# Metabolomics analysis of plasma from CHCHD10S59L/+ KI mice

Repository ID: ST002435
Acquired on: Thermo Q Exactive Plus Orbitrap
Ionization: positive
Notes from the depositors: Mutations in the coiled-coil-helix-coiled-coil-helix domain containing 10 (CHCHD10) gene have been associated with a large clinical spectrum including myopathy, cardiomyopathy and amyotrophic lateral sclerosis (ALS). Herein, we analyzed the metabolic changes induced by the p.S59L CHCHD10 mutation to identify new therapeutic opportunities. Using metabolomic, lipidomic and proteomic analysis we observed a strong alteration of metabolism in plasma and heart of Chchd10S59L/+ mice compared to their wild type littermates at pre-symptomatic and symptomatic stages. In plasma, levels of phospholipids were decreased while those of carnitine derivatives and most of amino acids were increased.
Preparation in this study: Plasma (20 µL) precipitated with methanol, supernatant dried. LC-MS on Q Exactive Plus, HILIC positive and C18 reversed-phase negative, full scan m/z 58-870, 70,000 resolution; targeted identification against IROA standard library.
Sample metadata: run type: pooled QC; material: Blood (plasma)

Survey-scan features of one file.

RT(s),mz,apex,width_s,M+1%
568,480.346,2.4e6,4,31
568,204.049,8.4e5,4,-
568,83.061,1.1e6,9,-
568,247.129,1.0e6,4,-
568,204.044,8.4e5,1,-
568,58.066,2.4e6,2,-
568,144.066,1.3e6,91,-
568,112.076,6.7e5,69,-
568,60.082,6.3e5,3,-
568,596.394,5.4e5,5,-
568,721.450,4.5e5,4,-
568,128.951,4.5e5,8,-
568,144.102,2.6e6,2,8
568,207.130,9.0e5,5,-
568,246.109,7.4e5,4,-
568,139.988,5.2e5,13,-
568,159.969,4.1e5,11,-
569,182.986,2.4e6,16,-
569,122.097,1.8e6,19,-
569,141.959,1.5e6,12,-
569,113.964,5.8e5,11,-
569,523.856,4.6e5,3,-
569,720.447,1.5e6,3,-
569,571.360,5.2e5,3,-
569,100.112,7.8e5,3,-
569,204.354,4.5e5,2,-
570,102.092,1.1e6,5,-
570,205.097,4.4e5,2,-
570,58.066,2.5e6,3,-
570,308.092,1.8e6,3,-
570,59.074,1.4e6,4,-
570,570.357,1.2e6,3,-
570,226.105,6.0e5,5,-
570,60.082,6.8e5,2,-
570,184.986,5.9e5,11,-
570,151.116,5.5e5,11,-
570,149.024,4.4e5,19,-
570,203.893,4.1e5,2,-
571,58.065,5.2e5,3,-
571,176.129,2.1e6,4,-
571,87.056,8.3e5,5,-
571,316.188,5.4e5,5,-
571,116.035,4.3e5,5,-
571,203.114,1.7e6,5,-
571,204.203,8.3e5,2,-
571,433.128,4.1e5,4,-
572,652.384,5.8e5,4,-
572,500.840,4.3e5,6,-
572,723.458,7.4e5,3,39
572,144.982,5.6e5,21,-
572,542.323,3.1e6,3,26
572,558.297,2.8e6,3,35
572,572.372,1.4e6,4,45
572,70.066,5.4e5,11,-
572,588.344,4.1e5,3,-
572,497.160,1.2e6,9,-
572,508.341,1.0e6,3,24
572,502.331,5.2e5,4,-
573,149.100,7.7e5,26,-
573,540.394,7.3e5,4,-
573,172.133,4.1e5,6,-
573,158.154,4.5e5,39,-
573,699.457,4.2e5,3,46
574,606.297,2.1e6,4,38
574,144.066,1.6e6,49,10
574,98.985,1.1e6,3,-
574,131.090,6.1e5,9,-
574,478.329,9.9e5,2,-
574,566.456,4.7e5,3,37
575,590.323,1.7e6,4,37
575,90.056,1.2e6,1,-
575,161.092,4.3e5,3,-
575,106.087,1.4e6,4,-
575,110.028,1.1e6,2,-
575,125.000,1.8e6,5,-
575,98.985,1.1e6,1,-
575,479.333,5.1e5,3,-
575,496.634,5.0e5,3,21
576,185.077,5.8e5,4,22
576,699.411,2.8e6,3,38
576,217.130,9.5e5,3,-
576,276.145,5.3e5,3,-
576,669.457,4.0e5,2,-
576,231.062,1.5e6,3,11
577,571.360,1.2e6,3,-
577,624.389,5.6e5,6,-
577,106.087,1.5e6,6,-
578,170.033,1.6e6,5,-
578,679.442,4.2e5,3,59
578,566.323,1.5e6,4,35
578,136.048,1.3e6,3,-
578,61.041,7.4e5,20,-
578,154.059,1.8e6,3,-
578,536.373,1.6e6,4,30
578,582.298,1.5e6,4,33
578,285.129,4.9e5,4,-
579,58.555,4.0e5,2,-
579,676.414,2.9e6,3,44
579,524.684,6.8e5,4,-
579,731.962,5.4e5,2,-
579,551.332,5.2e5,2,-
579,547.256,4.5e5,2,-
579,809.487,4.1e5,3,-
579,83.061,1.0e6,6,-
579,132.036,5.5e5,5,-
580,666.427,1.5e6,3,95
580,132.061,1.4e6,4,-
580,862.576,1.3e6,3,121
580,104.071,1.3e6,1,-
580,676.913,5.6e5,2,-
580,601.392,1.2e6,2,51
580,98.985,1.1e6,5,-
580,339.209,7.8e5,3,58
580,610.876,5.2e5,3,-
580,677.916,4.1e5,3,-
580,563.332,1.9e6,5,37
580,798.042,7.7e5,3,-
580,86.061,6.6e5,23,-
580,611.880,6.4e5,2,69
580,525.248,6.2e5,2,-
581,506.361,1.1e6,3,-
581,200.052,8.6e5,3,-
581,524.055,8.1e5,3,34
581,808.485,7.0e5,3,-
581,507.366,6.4e5,4,-
581,130.017,4.2e5,6,-
581,600.891,1.2e6,3,-
581,564.438,5.1e5,2,-
581,303.695,4.9e5,4,-
581,797.039,1.5e6,2,85
581,677.425,6.7e5,2,-
581,546.846,5.4e5,3,-
581,627.473,4.6e5,3,-
581,807.024,4.5e5,5,124
581,152.039,7.3e5,6,-
582,495.329,1.5e6,5,-
582,125.000,9.0e5,4,-
582,524.696,5.2e5,2,-
582,599.883,4.8e5,3,-
582,568.362,1.2e6,3,47
582,303.193,7.8e5,3,-
582,545.841,7.6e5,5,-
582,600.385,5.9e5,1,-
582,242.000,4.7e5,3,-
582,584.313,4.4e5,2,-
582,194.060,4.0e5,4,-
582,110.009,2.7e6,8,16
582,653.427,1.8e6,4,48
582,128.020,2.6e6,6,15
582,534.346,2.4e6,4,63
582,169.046,1.7e6,6,-
582,482.326,1.5e6,3,24
582,123.041,5.5e5,6,-
583,795.524,8.9e5,3,101
583,265.016,4.9e5,5,-
583,141.066,1.7e6,7,-
583,116.071,2.8e6,5,-
583,590.332,2.4e6,4,46
583,192.062,2.1e6,6,-
583,625.457,4.0e5,3,-
584,287.111,8.9e5,3,-
584,544.831,4.7e5,3,-
584,522.669,6.2e5,4,32
585,794.017,1.9e6,3,70
585,534.843,6.3e5,2,-
585,153.033,1.5e6,4,-
585,497.160,6.2e5,5,24
585,561.316,2.6e6,5,-
585,504.346,6.7e5,4,45
585,562.310,7.6e5,3,40
586,106.087,1.3e6,4,-
586,345.702,7.7e5,3,54
586,580.281,4.7e5,3,-
586,690.397,8.7e5,2,56
587,538.424,1.8e6,3,31
587,548.312,1.6e6,3,28
587,527.341,6.4e5,3,90
587,532.335,1.7e6,2,65
587,122.097,1.6e6,13,-
587,152.032,4.4e5,5,-
587,793.003,4.2e5,4,134
587,461.186,4.0e5,3,31
587,526.334,4.0e5,2,79
588,185.033,1.7e6,3,-
588,151.048,5.3e5,3,-
588,169.059,2.5e6,4,5
588,210.073,5.2e5,6,-
588,104.107,2.9e6,1,-
588,524.372,1.5e6,4,-
588,98.985,5.6e5,3,-
589,215.052,2.4e6,6,-
589,428.713,4.2e5,4,-
589,651.411,7.6e5,4,35
589,346.058,6.2e5,3,-
589,520.036,5.1e5,3,-
589,615.351,4.3e5,2,68
589,344.694,1.3e6,4,44
589,148.074,1.2e6,4,-
590,790.994,1.7e6,2,115
590,688.380,1.3e6,4,58
